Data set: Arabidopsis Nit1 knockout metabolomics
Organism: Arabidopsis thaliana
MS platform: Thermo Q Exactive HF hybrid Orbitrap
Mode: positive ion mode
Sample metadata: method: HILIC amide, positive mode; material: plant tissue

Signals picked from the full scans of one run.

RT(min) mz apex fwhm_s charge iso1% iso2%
2.62 808.302 6.5e5 5 - - -
2.62 130.065 2.4e6 7 - - -
2.62 344.136 8.8e5 6 - - -
2.62 342.213 6.1e5 6 - - -
2.63 196.064 4.4e6 11 - - -
2.64 189.058 6.1e5 51 - - -
2.66 343.133 5.2e6 6 - - -
2.66 288.144 2.8e6 6 1 12 -
2.66 207.077 2.8e6 7 1 11 -
2.66 350.218 1.6e6 6 1 21 -
2.66 170.081 1.2e6 4 - - -
2.66 205.123 7.7e5 8 - - -
2.68 237.133 9.5e5 6 - - -
2.68 176.147 6.9e5 2 - - -
2.69 214.080 7.4e5 6 - - -
2.70 83.060 1.3e6 7 - - -
2.70 132.102 1.2e6 3 - - -
2.71 260.063 1.3e6 14 - - -
2.72 128.053 2.9e6 2 - - -
2.72 132.066 7.4e5 5 1 15 -
2.73 247.108 5.2e6 7 1 15 -
2.73 103.058 1.4e6 6 - - -
2.73 92.037 1.3e6 2 - - -
2.73 181.086 6.4e5 5 - - -
2.73 163.075 5.8e5 3 - - -
2.73 146.154 5.7e5 3 - - -
2.73 207.138 5.2e6 4 1 13 -
2.73 352.151 4.1e6 4 1 17 3
2.73 322.077 2.3e6 5 1 12 -
2.73 139.915 1.9e6 25 - - -
2.73 387.202 1.9e6 8 - - -
2.73 192.051 1.9e6 18 1 7 -
2.73 223.133 1.8e6 9 1 13 -
2.73 274.092 1.4e6 7 - - -
2.73 341.171 1.4e6 3 1 22 -
2.73 231.044 1.3e6 4 - - -
2.73 161.063 1.2e6 13 - - -
2.73 197.117 1.0e6 3 1 12 -
2.73 245.096 9.2e5 5 - - -
2.73 252.109 9.1e5 4 - - -
2.73 239.128 9.1e5 4 1 13 -
2.73 278.124 9.1e5 4 - - -
2.73 173.071 8.8e5 4 - - -
2.73 142.123 8.7e5 5 - - -
2.73 137.060 7.8e5 5 - - -
2.73 114.055 7.0e5 4 - - -
2.73 123.941 6.7e5 16 - - -
2.73 125.107 6.0e5 3 - - -
2.73 227.091 5.8e5 4 - - -
2.73 383.061 5.8e5 3 - - -
2.74 266.160 1.1e6 4 - - -
2.76 80.134 2.2e6 3 - - -
2.79 102.128 2.2e6 7 - - -
2.79 214.102 6.9e5 11 - - -
2.80 118.123 1.5e6 1 - - -
2.80 113.107 1.2e6 2 - - -
2.81 156.138 2.6e6 4 1 12 -
2.81 145.080 1.0e6 2 - - -
2.81 508.154 4.3e6 9 1 29 3
2.81 178.090 3.7e6 12 1 10 -
2.81 362.145 2.2e6 5 1 16 -
2.81 183.065 1.8e6 7 - - -
2.81 385.186 5.5e5 10 - - -
2.82 118.123 4.7e6 3 1 6 -
2.83 147.092 7.2e5 3 - - -
2.84 111.092 2.5e6 10 1 8 -
2.84 114.128 2.1e6 3 1 10 -
2.84 119.107 1.3e6 3 - - -
2.84 97.076 1.6e6 6 - - -
2.84 280.103 1.2e6 10 - - -
2.84 354.068 1.0e6 6 1 13 -
2.84 245.066 6.5e5 6 - - -
2.85 371.128 4.5e6 5 1 17 -
2.85 219.059 6.6e5 5 - - -
2.86 478.144 3.1e6 8 1 32 -
2.86 418.208 2.5e6 7 1 20 -
2.86 401.138 2.3e6 4 1 23 -
2.86 129.102 1.9e6 23 - - -
2.86 92.037 1.0e6 6 - - -
2.86 296.171 7.5e5 9 - - -
2.87 298.186 4.4e6 4 1 12 -
2.87 281.160 2.2e6 4 1 13 -
2.87 398.139 2.0e6 4 1 16 -
2.87 119.107 1.8e6 3 - - -
2.87 189.048 1.7e6 5 1 12 -
2.87 176.038 8.1e5 20 - - -
2.87 160.076 6.5e5 11 - - -
2.88 351.101 8.0e5 6 1 18 -
2.89 388.200 8.3e5 5 - - -
2.89 142.098 1.5e6 2 - - -
2.92 343.089 2.1e6 14 1 15 6
2.92 310.150 6.7e5 10 - - -
2.92 85.029 6.0e5 10 - - -
2.92 364.088 5.1e6 8 1 16 3
2.92 386.121 3.2e6 8 - - -
2.92 376.197 2.8e6 8 1 19 -
2.92 347.061 2.2e6 8 1 19 -
2.92 91.054 2.0e6 8 1 8 -
2.92 119.049 1.9e6 8 - - -
2.92 192.042 1.3e6 7 - - -
2.92 200.092 7.5e5 4 - - -
2.92 410.114 7.4e5 7 - - -
2.93 219.113 1.4e6 3 - - -
2.93 433.190 8.2e5 7 1 18 -
2.94 190.108 7.8e5 5 - - -
2.94 226.005 5.6e5 4 - - -
2.95 227.080 4.9e6 7 1 12 -
2.95 88.076 3.5e6 4 - - -
2.95 147.044 3.5e6 8 - - -
2.95 366.213 9.2e5 5 - - -
2.95 432.187 3.9e6 8 - - -
2.95 409.111 3.7e6 7 - - -
2.95 225.066 3.4e6 6 - - -
2.95 207.056 1.6e6 6 - - -
2.95 795.232 1.5e6 6 1 44 -
2.95 124.087 1.4e6 37 - - -
2.95 568.239 1.3e6 8 1 32 -
2.95 101.037 7.0e5 7 - - -
2.95 790.277 6.6e5 5 1 46 -
2.95 811.206 6.2e5 5 1 25 -
2.96 225.093 1.2e6 6 - - -
2.96 225.017 6.5e5 5 - - -
2.96 77.039 5.6e5 5 - - -
2.98 380.104 1.1e6 8 - - -
2.98 598.250 1.8e6 8 1 26 -
2.98 175.076 1.3e6 10 - - -
2.98 289.056 1.2e6 9 - - -
2.98 341.139 9.6e5 9 - - -
2.98 242.103 9.2e5 6 - - -
2.98 179.070 7.6e5 9 - - -
2.98 187.076 5.6e5 6 - - -
3.02 147.095 5.3e6 5 - - -
3.02 400.107 2.3e6 7 1 19 -
3.02 60.081 1.5e6 2 - - -
3.02 417.133 1.0e6 8 1 20 -
3.02 235.097 9.5e5 9 - - -
3.03 145.080 4.9e6 3 - - -
3.03 88.076 3.4e6 12 - - -
3.03 141.000 1.9e6 14 - - -
3.03 141.041 1.2e6 5 - - -
3.04 69.137 5.8e5 2 - - -
3.04 236.074 6.9e5 14 - - -
3.04 214.080 5.6e5 5 - - -
3.05 124.087 2.0e6 4 1 7 -
3.06 370.096 2.4e6 4 1 19 5
3.06 163.112 2.1e6 3 1 9 -
3.06 343.132 1.4e6 3 1 23 -
3.06 119.086 1.1e6 3 - - -
3.06 432.260 1.0e6 3 - - -
3.06 195.065 9.8e5 4 1 9 -
3.06 179.143 8.0e5 3 - - -
3.07 225.149 3.7e6 3 - - -
3.07 425.158 1.3e6 4 1 26 -
3.07 350.094 9.3e5 3 - - -
3.07 95.086 3.6e6 3 - - -
3.07 135.117 2.8e6 3 1 13 -
3.07 149.096 2.5e6 3 1 10 -
3.07 161.133 2.2e6 3 1 13 -
3.07 189.128 2.1e6 3 1 16 -
3.07 139.915 2.0e6 6 - - -
3.07 118.123 1.9e6 2 - - -
3.07 124.087 1.8e6 8 - - -
3.07 123.081 1.1e6 3 - - -
3.07 445.255 6.8e5 2 1 20 -
3.07 165.128 6.6e5 3 - - -
3.07 240.866 6.2e5 5 - - -
3.08 359.131 1.7e6 3 1 9 -
3.08 163.087 1.1e6 1 - - -
3.09 104.399 2.8e6 4 - - -
3.09 112.157 9.6e5 2 - - -
3.10 102.822 3.3e6 3 - - -
3.10 105.416 3.3e6 3 - - -
3.10 103.815 3.0e6 2 - - -
3.10 279.259 2.3e6 2 - - -
3.11 416.433 4.2e6 4 - - -
3.11 108.132 5.0e6 3 - - -
3.12 103.816 2.1e6 2 - - -
3.12 102.820 1.1e6 4 - - -
3.14 92.037 1.4e6 2 - - -
3.14 105.418 1.1e6 3 - - -
3.14 104.090 1.0e6 4 - - -
3.14 192.160 6.7e5 3 - - -
3.14 74.097 6.6e5 2 - - -
3.14 123.941 6.0e5 3 - - -
3.15 104.128 1.2e6 4 - - -
3.15 77.039 6.1e5 4 - - -
3.15 97.076 5.6e5 2 - - -
3.15 158.027 5.3e6 5 - - -
3.15 232.120 1.2e6 5 - - -
3.15 233.112 5.5e5 4 - - -
3.16 119.053 3.2e6 2 - - -
3.16 102.103 1.0e6 3 - - -
3.16 216.095 5.6e5 3 - - -
3.17 351.101 1.2e6 5 - - -
3.18 120.084 3.6e6 2 - - -
3.18 175.060 3.8e6 5 1 7 -
3.18 129.102 3.2e6 3 - - -
3.18 350.094 1.4e6 4 - - -
3.18 101.079 1.1e6 8 - - -
3.19 147.045 1.1e6 3 - - -
3.20 133.076 2.3e6 3 1 8 -
3.20 118.065 2.2e6 16 - - -
3.20 241.144 1.2e6 6 - - -
3.20 210.097 8.4e5 5 - - -
3.20 196.064 2.4e6 36 1 8 -
3.20 373.129 6.8e5 8 1 29 -
3.21 268.264 2.7e6 3 1 18 -
3.21 224.077 7.3e5 12 - - -
3.22 223.133 1.2e6 7 1 13 -
3.22 222.128 7.1e5 6 - - -
3.23 242.087 1.0e6 16 - - -
3.23 192.050 9.7e5 33 - - -
3.23 176.038 9.3e5 15 - - -
3.23 99.081 6.7e5 6 - - -
3.23 83.060 1.1e6 7 - - -
3.23 123.941 9.2e5 7 - - -
3.23 219.124 7.1e5 3 - - -
3.23 165.128 7.1e5 8 - - -
3.24 214.080 5.6e5 9 - - -
3.26 222.043 1.0e6 10 - - -
3.26 133.032 2.0e6 2 - - -
3.27 129.102 4.5e6 5 - - -
3.27 196.097 1.3e6 3 - - -
3.28 369.118 5.3e6 8 1 17 4
3.28 151.043 3.5e6 5 1 5 5
3.28 83.060 2.3e6 2 - - -
3.28 84.045 2.1e6 10 - - -
3.28 418.208 1.6e6 7 1 26 -
3.28 174.103 9.8e5 3 - - -
3.28 366.213 8.6e5 7 - - -
3.28 69.045 2.4e6 1 - - -
3.28 286.274 1.5e6 3 1 22 -
3.29 214.102 5.9e5 13 - - -
3.31 69.045 4.9e6 2 - - -
3.31 202.108 2.3e6 4 1 10 -
3.31 221.116 6.8e5 3 - - -
3.32 282.155 3.7e6 9 1 11 -
3.32 289.056 1.8e6 9 1 12 -
3.32 103.075 1.5e6 8 - - -
3.32 90.055 9.9e5 3 - - -
3.32 184.097 8.8e5 5 - - -
3.32 171.149 5.5e5 10 - - -
3.37 242.103 5.6e5 6 - - -
3.38 175.039 5.1e6 4 1 13 -
3.38 133.032 4.9e6 6 - - -
3.38 432.187 4.8e6 6 1 23 2
3.38 347.061 3.4e6 6 1 20 -
3.38 147.044 3.1e6 3 - - -
3.38 409.111 2.9e6 5 1 20 -
3.38 86.060 2.5e6 5 - - -
3.38 84.045 2.0e6 8 - - -
3.38 91.054 1.6e6 6 - - -
3.38 119.049 1.6e6 4 1 6 -
3.38 92.037 1.1e6 2 - - -
3.38 209.154 9.2e5 19 - - -
3.38 123.081 8.4e5 3 - - -
3.38 193.050 8.4e5 3 - - -
3.38 795.232 8.0e5 3 1 43 -
3.38 180.087 7.5e5 7 - - -
3.38 139.076 7.3e5 6 - - -
3.38 184.145 6.8e5 7 - - -
3.38 179.071 5.8e5 4 - - -
3.38 386.121 5.2e6 4 - - -
3.38 128.082 3.8e6 2 - - -
3.38 174.076 1.4e6 6 - - -
3.38 192.042 8.5e5 5 - - -
3.38 224.068 6.8e5 4 - - -
3.38 97.029 6.3e5 7 - - -
3.38 355.103 5.8e5 4 - - -
3.41 77.039 5.5e5 7 - - -
3.44 135.117 2.5e6 6 1 11 -
3.44 139.050 5.3e6 5 1 7 -
3.44 95.086 3.2e6 4 1 6 -
3.44 104.071 2.6e6 2 - - -
3.44 163.112 2.2e6 4 1 9 -
3.44 149.096 2.1e6 5 1 10 -
3.44 161.133 1.9e6 7 1 16 -
3.44 445.255 1.8e6 9 1 24 -
3.44 425.158 1.5e6 9 1 25 -
3.44 148.061 1.4e6 7 - - -
3.44 432.260 1.1e6 6 - - -
3.44 123.081 1.0e6 5 1 8 -
3.44 179.143 7.9e5 7 - - -
3.44 119.086 7.5e5 9 - - -
3.44 508.154 7.5e5 4 1 36 -
3.44 164.092 7.0e5 6 - - -
3.44 113.060 6.8e5 4 - - -
3.44 508.218 6.4e5 7 - - -
3.47 359.131 1.5e6 6 - - -
3.47 344.100 1.5e6 6 - - -
3.47 189.114 1.1e6 3 - - -
3.50 225.149 4.8e6 9 1 13 -
3.50 782.569 3.4e6 13 1 41 24
3.50 189.128 3.0e6 9 1 13 -
3.50 268.139 1.7e6 11 - - -
3.50 241.144 1.1e6 8 - - -
3.50 478.144 8.3e5 5 - - -
3.50 380.104 6.6e5 7 - - -
3.51 214.102 6.3e5 6 - - -
3.53 321.145 1.1e6 10 - - -
3.53 103.075 7.1e5 10 - - -
3.53 123.117 6.3e5 7 - - -
3.54 156.113 3.8e6 5 - - -
3.54 282.155 2.3e6 9 1 12 -
3.54 378.176 1.5e6 6 1 17 -
3.54 759.573 1.3e6 16 1 35 11
3.54 120.045 1.2e6 6 1 8 -
3.54 175.076 1.0e6 5 1 12 -
3.54 92.037 1.0e6 6 - - -
3.54 325.844 9.4e5 16 - - -
3.54 598.250 8.6e5 4 1 36 -
3.54 568.240 7.8e5 5 1 31 -
3.54 559.158 7.8e5 3 1 20 -
3.54 341.139 7.3e5 5 1 21 -
3.54 137.060 5.7e5 9 - - -
3.56 104.107 3.1e6 1 - - -
3.56 130.065 1.2e6 3 - - -
3.57 758.570 2.7e6 16 - - -
3.57 139.058 7.3e5 7 - - -
3.57 302.124 6.1e5 12 - - -
3.58 224.893 6.9e5 17 - - -
3.59 130.065 4.5e6 2 1 9 -
3.60 296.098 9.9e5 16 - - -
3.60 106.050 8.5e5 3 - - -
3.60 209.118 6.2e5 10 - - -
3.63 84.045 2.2e6 15 - - -
3.64 778.539 3.2e6 13 1 48 -
3.64 118.065 2.5e6 2 1 10 -
3.64 171.138 1.9e6 11 - - -
3.64 141.913 8.3e5 15 - - -
3.64 60.064 7.1e5 9 - - -
3.65 240.866 2.9e6 14 - - -
3.65 341.818 1.5e6 11 - - -
3.65 350.093 1.4e6 5 - - -
3.65 159.044 1.2e6 6 - - -
3.65 147.065 9.4e5 15 - - -
3.65 351.101 6.3e5 5 1 17 -
3.65 111.092 6.3e5 13 - - -
3.65 342.176 6.1e5 8 - - -
3.65 426.796 5.6e5 16 - - -
3.66 118.065 2.3e6 11 1 11 -
3.66 210.061 1.3e6 8 - - -
3.66 442.770 6.2e5 10 - - -
3.67 158.027 4.9e6 8 - - -
3.67 214.102 7.0e5 5 - - -
3.69 470.145 2.4e6 5 1 24 5
3.69 343.118 1.0e6 5 1 27 -
3.69 373.129 1.0e6 10 - - -
3.69 499.148 7.1e5 4 - - -
3.69 242.865 6.4e5 14 - - -
3.69 184.061 2.6e6 3 - - -
3.69 84.045 2.2e6 5 1 5 -
3.69 500.155 1.8e6 5 1 24 -
3.69 103.058 5.6e5 2 - - -
3.70 573.488 5.3e6 1 1 39 -
3.70 762.528 3.8e6 1 1 42 -
3.70 160.076 2.9e6 5 1 10 -
3.70 324.111 2.4e6 2 - - -
3.70 575.504 2.3e6 1 - - -
3.70 743.487 2.1e6 1 - - -
3.70 764.543 1.5e6 1 - - -
3.70 781.443 1.3e6 1 - - -
3.70 135.117 1.0e6 2 - - -
3.70 745.502 9.7e5 1 - - -
3.70 114.055 9.1e5 2 - - -
3.70 264.127 9.0e5 1 - - -
3.70 134.081 9.0e5 2 - - -
3.70 228.087 8.4e5 6 - - -
3.70 577.520 8.1e5 1 - - -
3.70 783.459 7.9e5 1 - - -
3.70 282.061 7.4e5 2 - - -
3.70 856.524 7.2e5 2 - - -
3.70 153.128 7.1e5 2 - - -
3.70 227.128 7.1e5 2 - - -
3.70 240.087 6.2e5 2 - - -
3.70 109.101 5.8e5 21 - - -
3.71 834.540 2.9e6 2 - - -
3.71 274.092 1.3e6 8 1 14 -
3.71 368.228 1.0e6 13 - - -
3.71 155.143 1.0e6 21 1 10 -
3.72 756.554 3.6e6 18 1 48 -
3.72 61.040 8.8e5 33 - - -
3.74 154.050 1.6e6 14 1 7 -
3.76 88.076 4.0e6 38 - - -
3.76 84.045 1.9e6 5 - - -
3.78 130.159 1.5e6 6 - - -
3.79 125.071 6.0e5 31 - - -
3.82 92.037 1.2e6 8 1 6 -
3.82 233.059 1.1e6 8 - - -
3.82 361.150 8.5e5 12 1 21 -
3.82 338.064 8.0e5 9 1 14 -
3.82 399.106 6.2e5 7 - - -
3.83 389.158 1.3e6 14 1 19 6
3.83 106.050 9.6e5 9 - - -
3.84 199.097 1.0e6 12 - - -
3.85 130.159 1.5e6 10 - - -
3.85 230.103 1.2e6 7 1 11 -
3.87 61.040 1.1e6 19 - - -
3.88 163.133 2.3e6 25 - - -
3.88 214.099 7.6e5 7 - - -
